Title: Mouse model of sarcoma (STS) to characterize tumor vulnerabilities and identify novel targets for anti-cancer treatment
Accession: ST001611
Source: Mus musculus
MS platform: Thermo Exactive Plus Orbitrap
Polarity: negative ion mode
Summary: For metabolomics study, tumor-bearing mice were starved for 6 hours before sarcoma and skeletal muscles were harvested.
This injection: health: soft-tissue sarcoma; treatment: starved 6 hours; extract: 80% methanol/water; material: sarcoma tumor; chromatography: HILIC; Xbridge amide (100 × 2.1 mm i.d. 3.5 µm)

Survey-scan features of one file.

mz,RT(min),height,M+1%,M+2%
566.927,9.29,9.1e4,-,-
484.923,9.29,8.2e4,-,-
826.918,9.29,7.7e4,-,-
346.974,9.29,7.2e4,-,-
802.899,9.29,6.0e4,-,-
622.975,9.29,4.7e4,-,-
810.886,9.29,4.5e4,-,-
116.972,9.29,4.0e4,-,-
688.949,9.31,2.8e5,20,-
696.936,9.31,2.3e5,24,-
770.953,9.31,2.1e5,-,-
388.984,9.31,2.1e5,-,-
614.932,9.31,2.0e5,-,-
728.940,9.31,1.5e5,40,-
470.987,9.31,1.4e5,-,-
141.073,9.31,1.2e5,-,-
462.938,9.31,1.1e5,-,-
794.913,9.31,1.0e5,-,-
648.929,9.31,7.3e4,-,-
654.923,9.31,7.2e4,-,-
412.946,9.31,5.8e4,-,-
892.947,9.31,5.5e4,-,-
428.977,9.31,4.3e4,-,-
222.998,9.31,3.2e4,-,-
836.983,9.33,3.3e5,23,-
746.989,9.33,2.5e5,-,-
794.970,9.33,2.1e5,34,31
778.940,9.33,1.7e5,-,-
860.945,9.33,1.5e5,-,-
828.992,9.33,1.2e5,-,-
608.995,9.33,9.9e4,-,-
818.931,9.33,9.7e4,-,-
634.996,9.33,9.1e4,-,-
934.958,9.33,9.0e4,-,-
884.905,9.33,8.5e4,-,-
494.948,9.33,8.5e4,-,-
966.907,9.33,7.0e4,-,-
319.039,9.33,5.9e4,-,-
544.939,9.33,5.6e4,-,-
733.943,9.33,5.5e4,-,-
